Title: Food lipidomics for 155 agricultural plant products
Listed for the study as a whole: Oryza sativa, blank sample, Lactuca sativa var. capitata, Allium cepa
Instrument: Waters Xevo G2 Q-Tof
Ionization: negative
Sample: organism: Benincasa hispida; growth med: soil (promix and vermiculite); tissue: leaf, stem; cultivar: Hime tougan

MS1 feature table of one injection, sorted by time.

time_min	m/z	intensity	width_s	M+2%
10.46	324.716	2.5e2	1	-
10.46	939.558	3.5e2	2	-
10.46	697.476	2.6e2	1	-
10.47	428.634	2.1e2	3	-
10.47	691.439	3.9e2	1	-
10.48	937.544	4.2e2	4	-
10.48	939.528	2.0e2	2	-
10.49	694.454	2.9e2	9	-
10.49	320.717	4.5e2	6	-
10.50	938.536	2.9e2	1	-
10.50	951.508	2.7e2	2	-
10.50	322.721	2.5e2	1	-
10.50	430.625	1.9e2	2	-
10.51	669.445	6.4e2	2	-
10.51	123.057	3.0e2	2	-
10.51	691.439	4.4e2	4	-
10.51	195.817	3.3e2	2	-
10.51	243.904	2.8e2	1	-
10.51	286.759	2.6e2	2	-
10.52	672.464	3.8e2	6	-
10.52	695.466	5.6e2	10	-
10.54	219.845	3.9e2	4	-
10.54	124.052	3.3e2	3	-
10.54	951.515	2.3e2	2	89
10.54	146.970	3.3e2	3	-
10.54	243.956	3.3e2	3	-
10.54	144.882	3.1e2	4	-
10.54	187.944	2.4e2	2	-
10.55	697.482	3.0e2	3	-
10.55	255.825	3.2e2	3	-
10.55	754.432	3.0e2	7	-
10.55	197.810	6.1e2	7	-
10.55	243.908	2.5e2	3	-
10.56	756.447	2.7e2	1	-
10.57	134.037	2.7e2	2	-
10.57	106.041	2.1e2	2	-
10.57	142.881	2.3e2	1	-
10.58	732.458	2.7e2	3	-
10.58	322.716	3.4e2	4	-
10.59	938.529	3.4e2	2	-
10.59	756.460	2.6e2	3	-
10.59	159.975	2.5e2	2	-
10.59	257.819	2.4e2	3	-
10.59	671.468	6.9e2	5	-
10.59	164.045	2.4e2	2	-
10.59	696.469	2.3e2	3	-
10.60	144.883	4.9e2	2	-
10.60	691.429	2.7e2	2	-
10.60	106.042	4.2e2	1	-
10.60	937.552	3.2e2	1	-
10.60	670.468	2.6e2	3	-
10.61	101.933	2.5e2	3	-
10.61	219.849	2.5e2	4	-
10.62	142.885	2.8e2	2	-
10.62	673.471	2.6e2	1	-
10.62	197.809	7.6e2	4	-
10.62	320.721	4.5e2	7	-
10.62	123.058	3.2e2	3	-
10.62	734.466	2.2e2	3	-
10.63	162.893	2.4e2	5	-
10.63	937.537	3.1e2	6	-
10.63	952.516	2.7e2	1	-
10.63	127.052	1.9e2	5	-
10.64	938.551	3.1e2	2	-
10.64	195.811	5.8e2	3	-
10.64	485.284	2.9e2	3	-
10.65	142.887	3.7e2	1	-
10.65	322.718	3.5e2	3	-
10.65	694.458	2.2e2	2	-
10.66	732.441	3.4e2	2	-
10.66	136.052	2.3e2	2	-
10.66	697.487	3.8e2	2	-
10.67	146.966	4.1e2	3	-
10.67	696.480	2.4e2	2	-
10.67	671.465	7.4e2	4	-
10.67	951.507	2.4e2	2	-
10.67	142.885	2.0e2	2	-
10.67	257.819	2.0e2	5	-
10.68	121.044	2.1e2	3	-
10.68	195.813	5.4e2	5	-
10.68	691.442	3.3e2	4	-
10.69	159.983	2.0e2	2	-
10.69	109.044	7.2e2	3	-
10.70	299.204	5.1e2	1	-
10.70	187.939	2.1e2	2	-
10.70	693.449	6.7e2	2	-
10.70	937.522	3.1e2	2	-
10.71	299.200	4.4e2	2	-
10.71	142.886	4.2e2	2	-
10.71	485.288	4.0e2	1	-
10.71	697.476	2.7e2	3	-
10.71	106.041	2.2e2	2	-
10.71	952.515	2.2e2	2	-
10.72	694.448	3.7e2	1	-
10.72	320.717	3.0e2	2	-
10.72	124.055	2.5e2	1	-
10.72	672.467	3.9e2	3	-
10.72	134.036	2.4e2	4	-
10.73	187.940	1.9e2	3	-
10.73	144.880	3.9e2	2	-
10.73	199.811	2.0e2	2	-
10.74	670.459	6.8e2	1	-
10.74	255.821	2.1e2	2	-
10.75	320.721	3.9e2	4	-
10.75	756.459	3.7e2	3	-
10.75	324.719	2.2e2	2	-
10.75	696.464	2.9e2	1	-
10.75	139.049	2.7e2	3	-
10.75	146.966	4.2e2	3	-
10.75	124.052	2.8e2	2	-
10.75	160.897	2.2e2	2	-
10.75	430.623	2.0e2	3	-
10.77	159.976	1.9e2	3	-
10.77	695.473	5.5e2	7	-
10.77	182.838	2.4e2	2	-
10.78	693.459	7.1e2	3	-
10.78	148.052	2.7e2	3	-
10.78	255.824	2.4e2	2	-
10.79	197.809	5.5e2	4	-
10.79	697.490	2.8e2	2	-
10.79	300.204	2.7e2	2	-
10.79	106.042	2.6e2	5	-
10.79	937.551	2.2e2	4	-
10.80	322.717	5.0e2	2	-
10.80	670.466	4.7e2	1	-
10.80	199.808	3.5e2	3	-
10.80	951.517	2.5e2	2	-
10.80	144.883	4.3e2	5	-
10.80	146.969	4.2e2	3	-
10.80	255.821	3.6e2	1	-
10.81	691.431	3.2e2	2	-
10.81	146.965	2.7e2	3	-
10.82	142.882	3.9e2	2	-
10.82	134.032	3.6e2	1	-
10.82	695.466	6.2e2	1	-
10.82	187.943	2.2e2	2	-
10.82	734.465	1.9e2	2	-
10.83	195.808	3.8e2	3	-
10.83	123.055	4.0e2	1	-
10.83	181.939	1.9e2	2	-
10.84	187.946	2.3e2	2	-
10.85	134.037	2.0e2	4	-
10.85	199.801	2.8e2	2	-
10.85	939.521	1.9e2	2	-
10.85	672.463	4.9e2	2	-
10.85	691.447	4.0e2	2	-
10.86	938.533	4.2e2	4	-
10.86	136.051	2.7e2	3	-
10.87	756.448	4.4e2	4	-
10.87	697.497	2.5e2	2	-
10.87	243.896	2.2e2	2	-
10.89	255.825	3.0e2	2	-
10.89	757.453	3.6e2	1	-
10.90	324.712	2.0e2	5	-
10.91	695.470	6.5e2	6	-
10.91	142.883	3.0e2	2	-
10.92	195.812	6.2e2	7	-
10.92	485.285	2.1e2	2	-
10.93	255.821	2.2e2	2	-
10.93	951.513	2.2e2	1	-
10.93	146.967	4.7e2	6	-
10.94	197.810	6.0e2	6	-
10.94	199.809	3.7e2	3	-
10.94	142.879	3.4e2	2	-
10.94	197.807	5.8e2	3	-
10.94	221.846	2.7e2	3	-
10.94	134.035	2.4e2	3	-
10.95	199.805	3.4e2	1	-
10.95	144.882	4.2e2	6	-
10.95	106.037	2.3e2	2	-
10.96	756.424	2.4e2	4	-
10.96	136.050	2.2e2	2	-
10.96	299.199	7.3e2	3	-
10.96	672.474	3.2e2	4	-
10.97	121.041	2.5e2	4	-
10.97	696.475	2.2e2	2	-
10.98	139.013	2.0e2	3	-
10.98	243.900	2.2e2	4	-
10.99	130.040	2.2e2	2	-
10.99	182.837	1.9e2	3	-
11.00	693.450	7.0e2	11	-
11.00	951.525	5.6e2	3	-
11.00	670.448	2.3e2	2	-
11.01	952.525	6.7e2	2	-
11.01	322.715	4.3e2	3	-
11.01	953.499	4.2e2	2	-
11.01	691.440	3.8e2	2	-
11.01	142.887	3.1e2	2	-
11.01	221.840	2.7e2	2	-
11.02	299.203	6.6e2	5	-
11.02	693.462	4.8e2	2	-
11.02	159.976	2.1e2	3	-
11.04	199.805	3.4e2	4	-
11.04	219.849	2.8e2	3	-
11.04	187.942	2.4e2	2	-
11.04	672.470	5.4e2	3	-
11.04	187.946	1.9e2	3	-
11.05	324.714	2.3e2	3	-
11.05	320.719	4.7e2	3	-
11.06	670.467	2.8e2	2	-
